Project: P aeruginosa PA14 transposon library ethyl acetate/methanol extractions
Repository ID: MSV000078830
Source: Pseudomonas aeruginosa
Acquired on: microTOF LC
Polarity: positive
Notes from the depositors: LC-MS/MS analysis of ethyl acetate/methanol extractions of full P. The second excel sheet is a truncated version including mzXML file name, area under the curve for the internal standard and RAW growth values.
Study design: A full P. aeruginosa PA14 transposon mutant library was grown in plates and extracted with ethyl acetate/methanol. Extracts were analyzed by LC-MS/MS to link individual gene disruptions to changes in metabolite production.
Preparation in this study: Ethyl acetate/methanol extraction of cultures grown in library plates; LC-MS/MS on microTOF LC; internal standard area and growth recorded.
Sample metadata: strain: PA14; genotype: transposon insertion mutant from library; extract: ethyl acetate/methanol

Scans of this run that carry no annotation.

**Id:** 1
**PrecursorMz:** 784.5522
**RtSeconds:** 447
n,mass,I(rel)
1,122.0995,10000
2,123.0988,1637
3,124.0905,1700
4,125.0950,321
5,126.0450,257
6,363.2279,235
7,439.1993,331
8,495.2670,471
9,496.3034,342
10,551.3303,877
11,552.3398,652
12,607.3978,492
13,608.3843,203
14,663.4656,289

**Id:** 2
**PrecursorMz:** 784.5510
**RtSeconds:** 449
n,mass,I(rel)
1,86.9732,135
2,122.0983,10000
3,122.9456,104
4,123.0975,1536
5,124.0891,1597
6,439.1818,454
7,495.2708,454
8,496.2622,147
9,551.3301,203
10,554.3340,117
11,607.3863,203
12,608.3987,240
13,663.4559,215
14,664.4618,227
15,700.9659,172

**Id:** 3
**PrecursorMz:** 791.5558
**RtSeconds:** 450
n,mass,I(rel)
1,123.1019,852
2,124.0885,1080
3,129.1033,10000
4,130.1033,2329
5,130.1591,5425
6,136.1204,852
7,147.1170,654
8,206.0844,994
9,319.2808,881
10,495.2565,966
11,496.2889,1449
12,609.3840,1136
13,663.4390,454
14,664.4618,540
15,667.7355,597
16,687.4298,540
17,789.6033,597

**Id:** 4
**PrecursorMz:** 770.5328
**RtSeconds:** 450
n,mass,I(rel)
1,108.0831,10000
2,109.0752,3237
3,120.9586,984
4,457.3342,1188
5,495.2623,1598
6,607.3815,901
7,685.4467,820
8,686.4899,779
9,709.3694,574
10,725.3841,533

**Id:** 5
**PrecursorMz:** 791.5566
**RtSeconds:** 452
n,mass,I(rel)
1,124.0906,1057
2,125.0937,732
3,128.1347,732
4,129.1022,10000
5,130.1623,6299
6,131.1636,833
7,134.0898,569
8,219.1686,589
9,260.1567,508
10,496.2734,264
11,551.3276,915
12,552.3177,285
13,553.3263,549
14,685.4150,732
15,686.4409,468

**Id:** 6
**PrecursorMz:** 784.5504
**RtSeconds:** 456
n,mass,I(rel)
1,122.0979,10000
2,123.0958,2084
3,124.0888,1765
4,241.2221,437
5,311.2895,370
6,330.2149,571
7,427.3611,319
8,439.2145,622
9,453.7821,420
10,454.2982,471
11,495.2652,1025
12,551.3291,941
13,607.4059,387
14,608.4172,336
15,663.4686,370
16,664.5750,403
17,666.4661,403
18,719.5820,504
19,782.4352,319

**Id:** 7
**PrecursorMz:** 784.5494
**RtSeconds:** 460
n,mass,I(rel)
1,122.0965,10000
2,123.0976,1431
3,124.0876,1219
4,130.1483,654
5,194.9999,512
6,216.9190,495
7,355.1784,495
8,439.1974,371
9,440.2048,336
10,495.2624,424
11,496.2958,442
12,501.4210,495
13,532.3721,459
14,551.3269,230
15,563.3873,424
16,607.4106,353
17,608.3685,371
18,623.8734,424
19,663.4149,300

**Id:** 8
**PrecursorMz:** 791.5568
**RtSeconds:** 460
n,mass,I(rel)
1,69.0979,883
2,124.0863,1136
3,129.1014,9087
4,130.1590,10000
5,131.0661,1136
6,131.1642,631
7,172.0422,599
8,244.0313,757
9,260.1614,1545
10,334.2221,2240
11,346.1192,789
12,607.3865,473
13,685.4155,410
14,686.4141,631
15,690.4713,789

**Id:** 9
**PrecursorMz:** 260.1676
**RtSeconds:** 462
n,mass,I(rel)
1,120.0419,939
2,145.0753,903
3,146.0519,1155
4,147.0682,2383
5,159.0659,1083
6,162.0673,794
7,175.0637,3501
8,176.0757,1372
9,184.0764,1191
10,188.0703,1588
11,244.1518,1047
12,258.1465,722
13,260.1656,10000

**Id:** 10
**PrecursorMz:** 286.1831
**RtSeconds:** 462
n,mass,I(rel)
1,146.0519,1656
2,147.0705,1656
3,159.0708,1227
4,160.0450,1410
5,174.0553,1595
6,175.0628,8037
7,176.0572,1472
8,186.0577,10000
9,188.0706,2085
10,198.1015,1288
11,199.0986,2331
12,200.0702,3189
13,202.0868,1595
14,210.0839,1350
15,216.1039,2515
16,224.1038,1534
17,246.1478,1656
18,284.3402,981

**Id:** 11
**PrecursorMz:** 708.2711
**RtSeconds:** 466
n,mass,I(rel)
1,279.1213,434
2,299.0197,427
3,317.0378,781
4,319.0391,440
5,333.0493,394
6,335.0534,487
7,383.0809,607
8,385.0781,707
9,399.0804,327
10,401.1000,453
11,417.1138,587
12,433.1267,340
13,551.3221,474
14,595.1404,740
15,651.2075,1261
16,653.2062,427
17,667.2360,10000
18,668.2429,4590
19,669.2360,4077
20,670.2303,1401
21,685.2409,434
22,687.2395,500

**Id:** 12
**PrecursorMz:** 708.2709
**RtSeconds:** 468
n,mass,I(rel)
1,122.0753,892
2,135.1178,709
3,279.1146,663
4,307.1082,1075
5,315.0508,1121
6,317.0329,1442
7,333.0470,1213
8,335.0515,1236
9,383.0679,916
10,393.1039,709
11,415.1125,1236
12,461.0686,663
13,495.2592,1442
14,533.2375,732
15,638.1722,687
16,651.1975,1785
17,653.2078,1030
18,667.2372,10000
19,668.2370,3569
20,669.2353,5879
21,671.2435,663
22,686.2696,801

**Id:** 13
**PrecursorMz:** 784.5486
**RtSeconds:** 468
n,mass,I(rel)
1,122.0973,10000
2,123.1026,392
3,124.0827,2507
4,288.1890,679
5,302.2240,496
6,442.1925,548
7,495.2638,496
8,496.2820,705
9,538.3751,836
10,551.3241,470
11,607.3846,1097
12,664.4917,601
13,685.4728,652

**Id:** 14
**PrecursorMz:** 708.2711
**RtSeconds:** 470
n,mass,I(rel)
1,197.0330,883
2,211.0526,811
3,215.1279,787
4,226.9441,787
5,260.1593,764
6,317.0333,740
7,333.0698,1074
8,335.0242,787
9,335.1058,764
10,417.1357,1074
11,433.1208,1719
12,443.9597,836
13,463.0583,836
14,495.2670,1026
15,595.1409,859
16,607.3917,811
17,651.1995,1432
18,652.1953,1527
19,667.2297,10000
20,668.2438,2769
21,669.2277,3508
22,685.2416,1193

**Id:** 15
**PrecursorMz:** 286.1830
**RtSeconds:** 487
n,mass,I(rel)
1,104.0475,849
2,118.0655,881
3,138.9593,786
4,139.1096,943
5,146.0580,1698
6,147.0545,943
7,159.0650,912
8,160.0598,1070
9,162.0493,1101
10,169.0776,881
11,172.0745,1227
12,174.0591,1982
13,175.0615,5409
14,176.0631,1289
15,186.0538,10000
16,187.0683,1321
17,188.0683,5032
18,198.0904,1132
19,200.0721,3020
20,202.0855,4372
21,212.0912,912
22,240.1420,912
